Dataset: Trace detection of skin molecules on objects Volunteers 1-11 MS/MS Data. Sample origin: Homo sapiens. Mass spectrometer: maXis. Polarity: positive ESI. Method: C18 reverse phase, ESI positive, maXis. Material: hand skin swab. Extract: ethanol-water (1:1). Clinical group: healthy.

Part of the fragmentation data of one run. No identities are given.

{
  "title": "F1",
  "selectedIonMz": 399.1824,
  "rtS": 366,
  "mass": [81.914, 85.099, 89.064, 129.098, 133.088, 151.096, 151.120, 152.099, 169.196, 197.251, 283.262, 287.183, 296.290, 319.284, 320.290, 321.303, 339.972, 399.178],
  "i": [5, 7, 8, 6, 8, 21, 8, 10, 5, 5, 5, 6, 6, 27, 5, 6, 6, 100]
}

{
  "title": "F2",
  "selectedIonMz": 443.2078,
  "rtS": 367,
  "mass": [133.083, 142.938, 146.100, 177.117, 193.064, 246.008, 277.022, 311.243, 333.141, 334.148, 355.155, 359.176, 363.320, 387.118, 398.223, 423.182, 432.231, 443.205],
  "i": [7, 6, 5, 7, 6, 5, 6, 7, 5, 6, 5, 5, 16, 5, 6, 6, 7, 100]
}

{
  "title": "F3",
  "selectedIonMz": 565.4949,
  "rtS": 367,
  "mass": [153.812, 210.007, 217.078, 227.095, 233.129, 251.996, 291.164, 293.180, 294.242, 295.247, 350.306, 403.168, 425.292, 433.029, 451.118, 478.959, 561.147, 563.316],
  "i": [12, 13, 9, 8, 9, 11, 10, 8, 100, 26, 11, 9, 10, 11, 9, 10, 12, 11]
}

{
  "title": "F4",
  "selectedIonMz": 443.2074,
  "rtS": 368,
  "mass": [89.070, 107.069, 121.099, 124.989, 133.084, 151.096, 309.011, 327.095, 333.146, 335.151, 339.161, 361.324, 363.251, 363.318, 405.177, 424.180, 437.185, 443.208],
  "i": [10, 16, 9, 9, 14, 9, 9, 12, 9, 9, 9, 11, 9, 18, 10, 13, 9, 100]
}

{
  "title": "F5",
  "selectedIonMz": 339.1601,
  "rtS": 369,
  "mass": [100.086, 116.981, 134.998, 142.937, 143.937, 160.892, 160.947, 169.182, 216.155, 235.201, 238.891, 247.244, 268.208, 296.301, 305.250, 306.917, 326.376, 339.157],
  "i": [11, 9, 9, 19, 11, 14, 10, 9, 12, 13, 14, 11, 11, 11, 10, 13, 9, 100]
}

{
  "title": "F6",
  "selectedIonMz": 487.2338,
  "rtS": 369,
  "mass": [195.064, 207.094, 332.216, 339.158, 372.171, 374.157, 378.343, 384.285, 399.219, 402.022, 407.271, 407.363, 419.180, 437.183, 438.201, 464.201, 469.314, 487.232],
  "i": [11, 9, 8, 9, 10, 8, 9, 11, 11, 10, 8, 9, 10, 8, 9, 8, 8, 100]
}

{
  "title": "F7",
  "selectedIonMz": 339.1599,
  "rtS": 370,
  "mass": [96.002, 97.102, 114.057, 137.130, 142.937, 160.950, 170.806, 171.094, 227.134, 239.885, 255.270, 325.759, 335.403, 337.044, 337.102, 337.131, 337.201, 339.158],
  "i": [9, 14, 10, 18, 60, 17, 9, 9, 18, 19, 9, 14, 5, 10, 11, 17, 13, 100]
}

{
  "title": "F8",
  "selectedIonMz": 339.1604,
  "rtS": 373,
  "mass": [111.115, 135.116, 136.108, 142.941, 143.942, 195.173, 265.068, 276.985, 298.228, 316.206, 320.824, 321.309, 324.178, 325.824, 335.899, 337.099, 337.168, 339.157],
  "i": [16, 13, 10, 26, 18, 11, 14, 12, 13, 13, 14, 11, 13, 11, 5, 16, 8, 100]
}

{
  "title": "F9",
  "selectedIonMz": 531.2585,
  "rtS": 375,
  "mass": [133.086, 135.059, 144.085, 225.109, 246.882, 259.111, 326.215, 365.136, 396.918, 427.308, 451.368, 455.985, 467.206, 488.237, 528.067, 529.315, 529.361, 531.258],
  "i": [12, 9, 12, 8, 11, 9, 8, 13, 8, 11, 19, 10, 10, 8, 10, 9, 8, 100]
}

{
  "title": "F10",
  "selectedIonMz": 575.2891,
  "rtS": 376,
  "mass": [261.183, 285.127, 287.154, 299.871, 365.126, 371.799, 383.111, 443.098, 455.339, 470.138, 473.334, 495.332, 537.791, 551.343, 562.136, 569.844, 573.415, 575.284],
  "i": [10, 9, 13, 12, 10, 10, 9, 10, 19, 9, 9, 10, 9, 10, 16, 12, 13, 100]
}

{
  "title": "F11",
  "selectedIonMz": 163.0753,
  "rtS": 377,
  "mass": [105.032, 121.041, 163.076],
  "i": [43, 29, 100]
}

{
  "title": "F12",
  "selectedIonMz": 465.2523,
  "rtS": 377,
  "mass": [102.028, 123.113, 174.943, 255.207, 265.158, 305.974, 311.103, 312.068, 330.204, 355.117, 365.119, 369.162, 385.291, 386.298, 401.190, 419.189, 427.156, 442.199],
  "i": [20, 18, 19, 24, 25, 18, 25, 18, 18, 18, 20, 29, 100, 25, 21, 18, 29, 25]
}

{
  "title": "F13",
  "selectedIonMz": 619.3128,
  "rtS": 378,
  "mass": [166.087, 177.114, 221.136, 290.190, 294.973, 336.132, 339.163, 353.144, 355.083, 357.241, 365.136, 424.422, 499.359, 597.057, 597.932, 614.359, 616.555, 619.309],
  "i": [7, 6, 8, 8, 8, 8, 11, 6, 7, 6, 10, 10, 18, 7, 6, 7, 9, 100]
}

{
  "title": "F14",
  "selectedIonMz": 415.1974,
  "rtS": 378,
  "mass": [120.082, 136.925, 154.931, 190.967, 193.086, 212.165, 251.055, 303.197, 312.247, 324.317, 330.200, 351.146, 351.192, 352.192, 369.154, 369.203, 392.164, 413.310],
  "i": [39, 44, 36, 35, 39, 46, 35, 39, 44, 39, 43, 75, 39, 38, 100, 36, 54, 46]
}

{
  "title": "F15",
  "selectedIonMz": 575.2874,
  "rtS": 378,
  "mass": [95.086, 219.175, 221.143, 243.152, 263.157, 301.271, 337.205, 365.145, 407.275, 455.329, 456.524, 466.191, 471.350, 495.395, 531.087, 541.283, 550.344, 554.008],
  "i": [79, 67, 55, 94, 68, 100, 71, 74, 76, 76, 59, 82, 79, 91, 53, 61, 86, 80]
}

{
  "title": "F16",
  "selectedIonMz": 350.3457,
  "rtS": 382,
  "mass": [98.100, 123.119, 135.049, 179.182, 203.909, 204.134, 218.198, 220.147, 238.206, 283.273, 303.296, 305.177, 318.757, 321.317, 329.723, 333.177, 333.320, 350.345],
  "i": [7, 10, 8, 8, 7, 8, 8, 8, 8, 11, 7, 8, 8, 9, 11, 9, 9, 100]
}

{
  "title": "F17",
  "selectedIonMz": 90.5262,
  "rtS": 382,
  "mass": [78.974, 79.019, 82.017, 87.002, 88.022],
  "i": [16, 42, 24, 21, 100]
}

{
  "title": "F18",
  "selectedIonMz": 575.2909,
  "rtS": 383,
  "mass": [91.067, 117.088, 132.954, 175.053, 224.125, 227.104, 264.158, 265.161, 275.151, 277.187, 279.197, 301.143, 301.699, 530.120, 572.410, 572.933, 573.329, 573.391],
  "i": [51, 42, 45, 42, 41, 46, 58, 43, 44, 73, 39, 100, 40, 42, 55, 46, 42, 43]
}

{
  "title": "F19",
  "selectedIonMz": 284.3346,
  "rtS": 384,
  "mass": [76.044, 89.931, 90.970, 105.937, 115.078, 122.879, 125.053, 140.128, 155.906, 208.120, 215.034, 265.209, 270.008, 278.197],
  "i": [88, 60, 56, 59, 100, 66, 10, 75, 47, 49, 69, 50, 74, 94]
}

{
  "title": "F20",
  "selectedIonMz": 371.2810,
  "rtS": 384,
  "mass": [142.936, 193.160, 195.103, 219.101, 237.093, 239.134, 290.888, 301.145, 312.310, 317.282, 324.339, 352.292, 354.337, 357.711, 369.165, 369.244, 369.386, 371.281],
  "i": [41, 41, 34, 31, 27, 35, 38, 32, 30, 45, 30, 37, 38, 38, 28, 64, 43, 100]
}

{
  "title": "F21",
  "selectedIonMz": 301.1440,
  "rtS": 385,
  "mass": [76.040, 90.058, 134.099, 137.012, 219.894, 226.954, 237.093, 241.236, 243.124, 245.129, 259.172, 260.281, 285.020, 285.238, 293.915, 295.096, 299.183, 301.144],
  "i": [6, 10, 6, 6, 8, 7, 7, 7, 8, 7, 6, 5, 7, 7, 6, 8, 5, 100]
}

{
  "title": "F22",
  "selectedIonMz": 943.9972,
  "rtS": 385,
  "mass": [301.150, 349.175, 350.295, 513.763, 517.127, 519.776, 647.888, 740.482, 756.671, 822.593, 876.957, 885.684, 904.487, 906.857, 918.037, 923.457, 939.841, 943.984],
  "i": [32, 47, 33, 34, 34, 35, 34, 30, 35, 33, 31, 34, 33, 47, 33, 34, 65, 100]
}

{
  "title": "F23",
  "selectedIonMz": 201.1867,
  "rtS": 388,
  "mass": [90.976, 97.990, 179.106, 201.187],
  "i": [30, 36, 42, 100]
}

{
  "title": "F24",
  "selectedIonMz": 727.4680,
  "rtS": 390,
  "mass": [177.110, 271.141, 286.179, 298.169, 375.208, 391.193, 408.371, 426.748, 463.280, 639.431, 641.354, 649.452, 663.323, 674.475, 690.911, 692.313, 725.079, 727.458],
  "i": [19, 13, 14, 15, 14, 14, 16, 14, 14, 14, 25, 15, 14, 14, 16, 17, 17, 100]
}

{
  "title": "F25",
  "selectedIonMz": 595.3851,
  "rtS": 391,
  "mass": [142.062, 199.129, 210.119, 272.202, 276.154, 510.284, 523.273, 527.316, 540.325, 553.314, 556.355, 556.716, 564.547, 569.682, 579.512, 591.364, 591.432, 595.383],
  "i": [10, 8, 9, 7, 9, 8, 8, 8, 10, 8, 8, 7, 9, 9, 8, 9, 14, 100]
}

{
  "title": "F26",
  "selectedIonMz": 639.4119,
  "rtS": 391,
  "mass": [177.114, 229.098, 259.114, 262.100, 293.155, 333.260, 364.255, 365.133, 385.240, 420.191, 510.985, 525.327, 553.294, 616.619, 620.328, 623.964, 631.418, 639.408],
  "i": [7, 6, 6, 7, 7, 7, 6, 7, 8, 7, 7, 6, 9, 7, 6, 9, 7, 100]
}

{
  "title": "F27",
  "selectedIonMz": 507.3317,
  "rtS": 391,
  "mass": [102.070, 109.064, 171.062, 206.785, 210.116, 222.968, 251.130, 251.210, 352.863, 359.232, 406.188, 415.175, 444.203, 446.718, 487.290, 504.219, 504.286, 507.326],
  "i": [10, 9, 8, 8, 9, 9, 9, 8, 8, 8, 8, 8, 12, 8, 8, 8, 11, 100]
}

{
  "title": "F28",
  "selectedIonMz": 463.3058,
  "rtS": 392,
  "mass": [85.061, 159.121, 199.090, 252.172, 276.168, 337.047, 337.153, 355.262, 374.261, 391.154, 396.177, 402.792, 409.324, 417.740, 439.271, 451.176, 455.135, 463.305],
  "i": [13, 12, 13, 10, 11, 9, 11, 10, 13, 10, 9, 10, 10, 13, 10, 11, 10, 100]
}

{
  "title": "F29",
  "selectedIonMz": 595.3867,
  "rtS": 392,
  "mass": [144.080, 166.085, 173.921, 243.118, 308.138, 378.327, 386.213, 404.782, 429.246, 467.820, 497.170, 556.341, 569.696, 581.861, 584.224, 593.364, 593.616, 595.379],
  "i": [7, 7, 6, 6, 7, 6, 7, 6, 6, 6, 6, 7, 6, 8, 8, 7, 6, 100]
}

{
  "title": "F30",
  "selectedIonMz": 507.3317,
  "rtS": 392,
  "mass": [155.068, 166.087, 197.075, 210.116, 229.143, 247.129, 249.112, 254.147, 383.182, 392.879, 400.878, 415.200, 417.745, 449.370, 494.597, 499.363, 505.341, 507.328],
  "i": [6, 6, 5, 7, 5, 6, 5, 6, 6, 5, 6, 6, 5, 5, 6, 5, 5, 100]
}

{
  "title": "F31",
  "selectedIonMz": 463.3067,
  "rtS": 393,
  "mass": [164.918, 210.182, 269.068, 279.227, 315.223, 337.161, 338.173, 353.178, 359.911, 377.229, 388.895, 404.218, 424.377, 447.252, 447.896, 459.785, 461.272, 463.304],
  "i": [11, 11, 13, 10, 13, 29, 12, 10, 14, 13, 11, 11, 11, 11, 14, 10, 10, 100]
}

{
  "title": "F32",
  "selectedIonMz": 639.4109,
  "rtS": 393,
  "mass": [90.978, 137.128, 177.114, 199.096, 287.155, 306.196, 339.209, 375.224, 383.170, 393.352, 435.200, 458.834, 488.951, 502.234, 520.198, 553.300, 622.724, 639.406],
  "i": [8, 11, 11, 9, 11, 8, 12, 9, 8, 8, 8, 8, 9, 8, 9, 8, 9, 100]
}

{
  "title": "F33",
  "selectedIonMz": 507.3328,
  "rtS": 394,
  "mass": [167.065, 171.094, 175.082, 217.107, 263.231, 275.197, 362.277, 381.192, 382.681, 395.177, 449.948, 451.219, 451.261, 477.280, 481.975, 500.035, 501.356, 507.329],
  "i": [5, 5, 6, 5, 6, 6, 7, 5, 7, 6, 6, 5, 6, 6, 8, 5, 5, 100]
}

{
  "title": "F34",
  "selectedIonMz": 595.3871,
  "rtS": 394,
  "mass": [89.060, 109.099, 166.085, 188.092, 279.094, 287.142, 295.079, 295.113, 297.236, 310.286, 322.208, 406.272, 409.152, 572.629, 589.379, 589.886, 589.920, 595.381],
  "i": [7, 8, 8, 8, 8, 7, 8, 9, 9, 9, 9, 9, 9, 12, 8, 8, 9, 100]
}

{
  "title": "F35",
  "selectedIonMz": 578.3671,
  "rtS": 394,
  "mass": [89.059, 163.074, 221.140, 228.172, 241.196, 265.165, 291.201, 348.287, 354.046, 383.177, 392.209, 397.850, 420.004, 427.217, 487.317, 513.150, 575.899, 578.365],
  "i": [13, 14, 15, 12, 11, 17, 12, 13, 12, 12, 12, 15, 15, 16, 12, 16, 12, 100]
}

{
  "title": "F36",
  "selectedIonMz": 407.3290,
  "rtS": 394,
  "mass": [136.923, 142.939, 171.081, 172.941, 195.117, 197.858, 219.207, 222.886, 287.139, 306.179, 326.276, 338.334, 348.321, 361.305, 376.330, 407.325],
  "i": [22, 26, 26, 28, 23, 4, 25, 19, 22, 6, 34, 20, 27, 24, 41, 100]
}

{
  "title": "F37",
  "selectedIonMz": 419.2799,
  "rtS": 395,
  "mass": [186.095, 270.182, 271.201, 275.128, 287.145, 293.135, 298.217, 327.949, 329.691, 334.235, 353.170, 377.191, 384.301, 395.172, 413.213, 414.172, 417.314, 419.276],
  "i": [8, 10, 11, 10, 11, 11, 8, 10, 10, 14, 8, 9, 13, 18, 10, 8, 9, 100]
}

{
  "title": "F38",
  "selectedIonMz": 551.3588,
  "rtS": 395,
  "mass": [144.080, 186.100, 199.097, 250.180, 254.144, 259.175, 273.172, 298.155, 311.137, 350.127, 354.169, 396.890, 465.249, 545.358, 545.869, 549.374, 549.406, 551.357],
  "i": [8, 8, 6, 8, 9, 7, 7, 6, 6, 8, 6, 7, 10, 7, 6, 6, 6, 100]
}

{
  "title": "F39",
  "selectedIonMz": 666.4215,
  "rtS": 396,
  "mass": [111.069, 184.085, 210.110, 316.231, 325.237, 346.282, 362.758, 383.181, 400.779, 490.818, 600.366, 663.282, 663.440, 663.543, 663.943, 664.470, 664.479, 666.415],
  "i": [31, 37, 30, 26, 43, 29, 27, 40, 29, 30, 36, 31, 27, 26, 29, 31, 26, 100]
}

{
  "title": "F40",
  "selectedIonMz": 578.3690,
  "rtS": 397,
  "mass": [133.091, 149.076, 177.141, 243.149, 250.253, 265.160, 266.169, 362.743, 382.863, 406.284, 567.375, 567.875, 569.454, 575.427, 575.886, 576.394, 576.431, 578.363],
  "i": [14, 9, 10, 12, 8, 12, 10, 9, 10, 11, 13, 10, 12, 10, 19, 12, 9, 100]
}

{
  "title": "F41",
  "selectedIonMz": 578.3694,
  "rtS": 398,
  "mass": [105.033, 165.110, 192.059, 197.231, 261.952, 321.316, 355.162, 389.272, 405.211, 523.451, 529.090, 543.567, 563.580, 575.410, 575.892, 576.004, 576.424, 578.362],
  "i": [10, 12, 11, 14, 13, 11, 10, 10, 11, 12, 11, 16, 11, 12, 13, 12, 29, 100]
}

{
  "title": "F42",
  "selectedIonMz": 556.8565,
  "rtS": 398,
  "mass": [89.066, 107.046, 133.106, 169.193, 184.209, 199.121, 246.866, 308.879, 309.172, 365.217, 377.218, 383.202, 400.182, 457.540, 535.105, 553.301, 553.834, 556.855],
  "i": [19, 21, 18, 20, 22, 21, 19, 21, 21, 21, 17, 18, 18, 18, 20, 17, 18, 100]
}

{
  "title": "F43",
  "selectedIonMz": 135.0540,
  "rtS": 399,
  "mass": [93.069, 115.023, 120.049, 122.996, 124.041, 135.053],
  "i": [2, 16, 12, 17, 14, 100]
}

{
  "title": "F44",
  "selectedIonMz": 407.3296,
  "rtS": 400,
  "mass": [138.920, 155.985, 157.083, 302.256, 338.341, 349.168, 361.320, 362.826, 376.319, 387.794, 391.319, 393.336, 402.904, 403.803, 405.399, 407.333],
  "i": [56, 57, 49, 53, 46, 22, 50, 87, 46, 19, 47, 37, 76, 46, 31, 100]
}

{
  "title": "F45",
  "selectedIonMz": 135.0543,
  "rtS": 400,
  "mass": [80.929, 105.950, 115.959, 116.052, 116.880, 117.964, 135.053],
  "i": [14, 4, 6, 7, 4, 12, 100]
}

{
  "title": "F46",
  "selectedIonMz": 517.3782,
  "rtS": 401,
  "mass": [142.936, 147.046, 174.028, 187.095, 205.136, 241.036, 265.233, 362.853, 373.908, 380.334, 382.218, 383.198, 389.245, 415.034, 417.156, 451.169, 457.804, 515.117],
  "i": [63, 45, 58, 60, 53, 45, 49, 51, 45, 46, 46, 100, 52, 52, 54, 55, 69, 64]
}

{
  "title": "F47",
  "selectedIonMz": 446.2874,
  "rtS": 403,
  "mass": [117.091, 133.085, 177.115, 235.125, 325.078, 333.174, 347.231, 361.090, 383.214, 385.312, 387.207, 398.215, 420.180, 429.370, 443.334, 444.301, 444.338, 446.284],
  "i": [20, 26, 27, 17, 16, 18, 15, 20, 20, 24, 18, 19, 21, 19, 40, 20, 34, 100]
}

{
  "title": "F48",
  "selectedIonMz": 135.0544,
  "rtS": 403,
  "mass": [91.432, 108.073, 114.535, 115.962, 119.633, 131.682, 135.053],
  "i": [14, 2, 15, 11, 9, 14, 100]
}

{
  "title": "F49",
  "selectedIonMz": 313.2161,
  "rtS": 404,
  "mass": [147.116, 155.112, 171.079, 203.036, 225.196, 226.948, 235.135, 247.908, 250.272, 265.891, 274.976, 293.994, 299.193, 301.175, 311.127, 311.250, 311.359, 313.218],
  "i": [23, 30, 32, 17, 27, 19, 16, 33, 27, 16, 16, 30, 17, 22, 19, 18, 25, 100]
}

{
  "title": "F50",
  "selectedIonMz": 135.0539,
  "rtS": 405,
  "mass": [88.528, 129.512, 135.053],
  "i": [9, 15, 100]
}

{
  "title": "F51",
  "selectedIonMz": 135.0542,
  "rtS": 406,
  "mass": [84.381, 87.697, 135.051],
  "i": [32, 41, 100]
}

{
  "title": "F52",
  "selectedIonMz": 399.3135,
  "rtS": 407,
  "mass": [89.059, 107.966, 187.027, 187.146, 198.188, 282.163, 289.290, 304.289, 311.297, 326.168, 335.292, 351.181, 352.319, 355.218, 382.362, 397.181, 397.205, 399.308],
  "i": [16, 19, 30, 18, 15, 20, 22, 23, 24, 25, 16, 17, 18, 23, 15, 36, 18, 100]
}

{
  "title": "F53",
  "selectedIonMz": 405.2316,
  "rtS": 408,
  "mass": [133.087, 173.197, 229.942, 241.153, 275.187, 305.344, 316.309, 323.262, 325.188, 325.269, 325.304, 326.276, 347.208, 357.241, 357.809, 361.301, 371.078, 387.309],
  "i": [25, 13, 21, 12, 23, 22, 24, 17, 23, 100, 23, 28, 18, 20, 20, 19, 16, 16]
}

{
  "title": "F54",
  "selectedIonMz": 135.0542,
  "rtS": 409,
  "mass": [93.036, 115.966, 121.093, 135.054],
  "i": [7, 6, 7, 100]
}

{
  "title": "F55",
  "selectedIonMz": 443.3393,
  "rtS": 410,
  "mass": [167.104, 188.976, 213.090, 256.104, 318.058, 331.068, 339.220, 347.879, 358.227, 380.885, 385.280, 416.190, 420.722, 440.406, 441.291, 441.350, 441.834, 443.334],
  "i": [16, 14, 15, 16, 26, 14, 18, 14, 11, 15, 17, 14, 14, 13, 12, 19, 12, 100]
}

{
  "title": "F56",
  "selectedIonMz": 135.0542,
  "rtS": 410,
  "mass": [113.105, 115.962, 117.953, 130.139, 130.857, 132.851, 135.054],
  "i": [10, 11, 3, 3, 10, 12, 100]
}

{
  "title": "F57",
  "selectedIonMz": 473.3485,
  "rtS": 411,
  "mass": [174.026, 208.177, 263.047, 264.232, 317.293, 344.980, 347.249, 353.223, 370.419, 408.255, 410.234, 430.194, 449.265, 450.915, 471.238, 471.291, 471.301, 473.345],
  "i": [8, 8, 12, 8, 9, 8, 9, 11, 10, 9, 9, 9, 8, 12, 32, 13, 17, 100]
}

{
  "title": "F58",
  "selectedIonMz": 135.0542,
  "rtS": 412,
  "mass": [91.055, 117.543, 135.052],
  "i": [28, 32, 100]
}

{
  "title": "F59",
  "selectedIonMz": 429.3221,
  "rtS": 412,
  "mass": [90.972, 111.046, 133.086, 151.102, 158.965, 185.079, 285.241, 285.277, 293.179, 297.249, 311.186, 347.317, 370.377, 409.292, 413.378, 427.215, 427.293, 429.319],
  "i": [12, 13, 19, 14, 12, 10, 11, 18, 10, 10, 10, 22, 10, 9, 9, 22, 10, 100]
}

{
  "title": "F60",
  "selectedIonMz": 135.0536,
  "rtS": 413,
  "mass": [79.042, 116.030, 124.121, 135.054],
  "i": [10, 14, 11, 100]
}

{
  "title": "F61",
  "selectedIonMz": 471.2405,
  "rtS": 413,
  "mass": [105.076, 133.091, 135.052, 160.947, 175.111, 280.968, 296.194, 297.126, 297.215, 303.221, 333.177, 334.224, 386.737, 392.280, 427.204, 427.236, 469.297, 471.234],
  "i": [12, 8, 13, 10, 9, 13, 9, 10, 12, 9, 12, 11, 12, 10, 13, 9, 8, 100]
}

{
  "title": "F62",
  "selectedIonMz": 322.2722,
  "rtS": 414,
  "mass": [155.137, 215.107, 216.893, 223.123, 226.954, 232.185, 235.922, 265.258, 281.141, 307.039, 318.807],
  "i": [88, 100, 78, 55, 80, 55, 94, 92, 55, 22, 53]
}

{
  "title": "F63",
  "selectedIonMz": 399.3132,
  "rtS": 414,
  "mass": [82.949, 142.932, 153.048, 175.150, 182.120, 311.288, 327.186, 332.216, 353.339, 354.693, 356.779, 397.188, 397.273],
  "i": [100, 66, 86, 76, 56, 59, 47, 39, 53, 20, 32, 64, 86]
}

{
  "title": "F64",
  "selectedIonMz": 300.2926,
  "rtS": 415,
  "mass": [83.094, 99.124, 103.081, 109.064, 120.088, 182.160, 219.084, 238.925, 240.249, 245.228, 253.061, 255.935, 263.244, 281.248, 283.268, 298.249, 298.282, 300.293],
  "i": [41, 47, 47, 36, 29, 38, 31, 23, 23, 55, 28, 42, 37, 37, 59, 32, 44, 100]
}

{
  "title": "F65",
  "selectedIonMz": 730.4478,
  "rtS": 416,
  "mass": [133.085, 283.260, 284.271, 341.194, 375.201, 419.214, 453.474, 481.264, 652.539, 686.366, 707.705, 709.468, 713.404, 717.958, 718.918, 721.063, 726.768, 730.439],
  "i": [23, 23, 21, 19, 16, 15, 16, 17, 18, 18, 21, 14, 18, 21, 16, 18, 19, 100]
}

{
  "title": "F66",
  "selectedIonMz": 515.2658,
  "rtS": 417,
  "mass": [89.061, 145.080, 223.126, 239.155, 239.984, 285.208, 317.385, 351.293, 360.878, 395.310, 397.200, 401.209, 433.199, 447.413, 471.238, 489.867, 513.355, 515.263],
  "i": [15, 15, 13, 12, 13, 12, 15, 12, 11, 12, 12, 11, 13, 12, 13, 24, 12, 100]
}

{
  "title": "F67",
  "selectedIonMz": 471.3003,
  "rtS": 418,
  "mass": [133.091, 142.939, 144.943, 195.124, 251.078, 256.161, 281.201, 311.236, 357.049, 362.361, 381.068, 391.191, 391.341, 393.336, 410.190, 422.862, 440.506, 471.300],
  "i": [52, 91, 52, 46, 47, 52, 48, 51, 67, 54, 46, 47, 100, 46, 51, 55, 79, 47]
}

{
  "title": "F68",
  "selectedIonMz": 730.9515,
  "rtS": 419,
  "mass": [221.143, 237.020, 284.263, 287.810, 353.216, 366.077, 377.257, 435.283, 437.203, 445.215, 458.788, 586.847, 676.688, 722.031, 727.015, 728.802, 728.850, 730.948],
  "i": [22, 22, 25, 20, 21, 25, 21, 20, 23, 20, 27, 20, 24, 34, 22, 20, 26, 100]
}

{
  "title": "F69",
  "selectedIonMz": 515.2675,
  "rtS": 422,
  "mass": [89.059, 90.064, 185.074, 213.044, 237.280, 276.195, 329.189, 398.183, 409.212, 411.295, 430.211, 434.263, 435.374, 436.368, 471.242, 490.651, 491.307, 515.262],
  "i": [25, 28, 25, 20, 21, 22, 20, 19, 21, 21, 24, 21, 33, 28, 26, 19, 24, 100]
}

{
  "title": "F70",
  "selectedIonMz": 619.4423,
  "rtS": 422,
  "mass": [133.080, 146.095, 188.103, 273.175, 299.958, 301.251, 317.240, 319.220, 367.238, 416.852, 524.426, 554.275, 579.642, 594.038, 595.668, 598.005, 617.457, 619.443],
  "i": [22, 30, 34, 25, 31, 24, 25, 34, 22, 27, 24, 26, 24, 33, 22, 25, 24, 100]
}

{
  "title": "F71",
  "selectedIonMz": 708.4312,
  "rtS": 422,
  "mass": [89.059, 213.143, 297.150, 311.306, 317.201, 320.956, 351.286, 393.325, 536.915, 545.400, 595.319, 620.369, 664.866, 673.484, 675.079, 697.425, 698.944, 705.467],
  "i": [70, 68, 79, 61, 80, 65, 100, 77, 67, 73, 92, 64, 67, 65, 91, 100, 62, 64]
}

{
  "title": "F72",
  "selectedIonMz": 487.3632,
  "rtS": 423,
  "mass": [170.998, 175.095, 309.217, 336.109, 347.222, 349.293, 352.893, 371.304, 397.052, 415.042, 429.278, 443.303, 449.222, 475.460, 485.040, 485.229, 485.331, 487.362],
  "i": [8, 10, 8, 7, 12, 8, 7, 12, 11, 9, 8, 8, 8, 8, 7, 9, 10, 100]
}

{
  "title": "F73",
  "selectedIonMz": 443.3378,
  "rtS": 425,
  "mass": [89.059, 90.972, 201.085, 219.187, 221.022, 277.104, 329.185, 347.126, 379.164, 406.192, 408.291, 411.262, 433.803, 441.199, 441.233, 441.280, 441.320, 443.333],
  "i": [20, 6, 8, 9, 7, 7, 9, 7, 7, 6, 7, 7, 6, 7, 8, 8, 9, 100]
}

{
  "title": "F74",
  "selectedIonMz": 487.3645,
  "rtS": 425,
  "mass": [130.998, 133.000, 194.934, 221.134, 264.863, 286.209, 291.268, 349.837, 350.123, 389.260, 392.303, 421.207, 426.350, 433.285, 433.840, 463.798, 484.371, 485.288],
  "i": [76, 94, 68, 82, 100, 84, 64, 66, 70, 64, 60, 80, 86, 54, 38, 24, 82, 98]
}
